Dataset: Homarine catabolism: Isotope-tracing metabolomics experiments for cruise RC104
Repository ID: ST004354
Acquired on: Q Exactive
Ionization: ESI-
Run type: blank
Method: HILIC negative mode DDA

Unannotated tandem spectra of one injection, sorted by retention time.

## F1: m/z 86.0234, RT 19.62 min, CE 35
strong (>30%): 86.0235
medium (5-30%): 59.0126 66.0754
weak (<5%): 53.9385

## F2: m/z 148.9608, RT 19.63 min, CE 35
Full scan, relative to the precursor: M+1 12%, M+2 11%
strong (>30%): 74.9925 148.9609
weak (<5%): 65.0134 65.9972 75.9934 81.0449 90.9701 106.0400 107.0239 121.0511

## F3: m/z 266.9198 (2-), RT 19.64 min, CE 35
strong (>30%): 284.9425 292.9201 310.9307
medium (5-30%): 74.9925 220.2487 240.9323 240.9458 253.9196 264.9414 318.8990

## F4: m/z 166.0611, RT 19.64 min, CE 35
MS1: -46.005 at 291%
strong (>30%): 79.9561
medium (5-30%): 74.9926 80.9639 81.0445 82.0398 97.0395 124.0505
weak (<5%): 108.0553 109.0395 125.0345

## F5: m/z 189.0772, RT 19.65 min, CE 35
strong (>30%): 148.9609
medium (5-30%): 74.9925 106.0399 132.9832 147.0665 148.0509 149.9616 162.0666 174.9403 189.0775

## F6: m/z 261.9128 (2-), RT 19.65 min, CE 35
strong (>30%): 235.9332 244.9390 257.9288 258.4284 261.9131 270.9190
medium (5-30%): 60.9919 74.9925 224.9424 428.8852

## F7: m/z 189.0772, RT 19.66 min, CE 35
strong (>30%): 90.9701 150.9584 164.9386
medium (5-30%): 74.9926 76.9901 108.0554 132.9833 134.9808 149.0822 172.9637

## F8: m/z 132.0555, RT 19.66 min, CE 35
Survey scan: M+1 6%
strong (>30%): 67.0289 91.0289 132.0557
medium (5-30%): 50.0024 64.0180 65.0133 74.9925 81.0446 105.0447
weak (<5%): 93.0000

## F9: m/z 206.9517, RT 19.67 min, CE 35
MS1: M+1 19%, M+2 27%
strong (>30%): 206.9518
medium (5-30%): 132.9833
weak (<5%): 74.9926 188.9407

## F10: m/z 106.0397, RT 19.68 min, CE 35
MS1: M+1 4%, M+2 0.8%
strong (>30%): 106.0398
medium (5-30%): 64.0180 65.0133

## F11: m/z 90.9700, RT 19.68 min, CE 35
strong (>30%): 90.9701
medium (5-30%): 50.0024 74.9895
weak (<5%): 65.0132 65.8937 70.1007

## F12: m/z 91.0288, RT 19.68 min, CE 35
strong (>30%): 91.0289
medium (5-30%): 50.0024 74.9895
weak (<5%): 59.9660 64.0180

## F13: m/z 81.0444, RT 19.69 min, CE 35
strong (>30%): 81.0446
medium (5-30%): 65.0133
weak (<5%): 64.0180 69.0649 69.0918

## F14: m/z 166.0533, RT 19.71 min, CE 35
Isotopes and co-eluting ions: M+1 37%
strong (>30%): 79.9560 166.0535
medium (5-30%): 97.0395 124.0504
weak (<5%): 65.0133 80.9640 81.0445 82.0397 109.0395 139.0503

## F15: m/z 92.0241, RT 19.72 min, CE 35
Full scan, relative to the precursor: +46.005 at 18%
strong (>30%): 65.0133 92.0241
medium (5-30%): 50.0024
weak (<5%): 51.0057 60.9658 63.9738 65.9973

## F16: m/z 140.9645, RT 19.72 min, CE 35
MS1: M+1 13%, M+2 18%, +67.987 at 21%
strong (>30%): 74.9925
weak (<5%): 63.9612 75.9934 93.0333 99.0550 140.9648

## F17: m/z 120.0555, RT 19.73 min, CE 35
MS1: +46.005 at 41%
strong (>30%): 120.0555
medium (5-30%): 94.9917
weak (<5%): 65.0132 65.9972 78.0338 78.9830 79.0288 79.0739 93.0080 105.0319

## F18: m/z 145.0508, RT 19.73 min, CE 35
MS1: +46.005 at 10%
strong (>30%): 118.0399 145.0509
medium (5-30%): 64.0180 65.0132 77.0132
weak (<5%): 78.9805 78.9940 88.9017 92.0241 105.0320

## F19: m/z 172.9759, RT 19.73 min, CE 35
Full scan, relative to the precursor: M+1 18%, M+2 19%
strong (>30%): 74.9925 132.9832 172.9760
medium (5-30%): 90.9701 131.0816 132.0558 146.0350 154.9471 154.9588
weak (<5%): 119.0239

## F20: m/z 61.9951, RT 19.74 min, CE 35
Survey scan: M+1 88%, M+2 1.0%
strong (>30%): 61.9871 61.9952
weak (<5%): 60.9919

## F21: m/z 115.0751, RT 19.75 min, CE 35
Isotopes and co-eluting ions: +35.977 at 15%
strong (>30%): 74.9926 115.0752
medium (5-30%): 59.0126 71.0125 71.0490 73.0394 89.0133
weak (<5%): 50.9610 79.0464 89.9005

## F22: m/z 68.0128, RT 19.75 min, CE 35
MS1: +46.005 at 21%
strong (>30%): 50.0024 68.0129
weak (<5%): 65.9973

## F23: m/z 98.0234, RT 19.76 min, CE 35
strong (>30%): 98.0236
weak (<5%): 52.0147 64.9564 66.0086 70.0286 79.0188 80.0241 83.1148

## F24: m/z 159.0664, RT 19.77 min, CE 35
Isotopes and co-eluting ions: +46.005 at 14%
strong (>30%): 65.0133 74.9925 78.9176 106.0398 118.0399 132.0557 159.0667
medium (5-30%): 76.9900 91.0288 119.0477

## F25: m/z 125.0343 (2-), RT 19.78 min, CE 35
strong (>30%): 65.9972 67.0289 125.0344 219.2659 219.2782
medium (5-30%): 58.0286 66.4062 72.3059 79.1460 156.3780

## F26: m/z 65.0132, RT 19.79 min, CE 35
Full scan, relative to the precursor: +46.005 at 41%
strong (>30%): 65.0133
weak (<5%): 64.0054 64.9690

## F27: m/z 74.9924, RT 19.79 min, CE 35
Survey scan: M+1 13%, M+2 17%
strong (>30%): 74.9925

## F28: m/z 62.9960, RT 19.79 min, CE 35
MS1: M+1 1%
strong (>30%): 62.9961

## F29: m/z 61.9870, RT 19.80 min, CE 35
strong (>30%): 61.9871 61.9952
weak (<5%): 60.9919

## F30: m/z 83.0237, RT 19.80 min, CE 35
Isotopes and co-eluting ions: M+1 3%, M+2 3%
strong (>30%): 83.0238
weak (<5%): 65.0133 68.0004
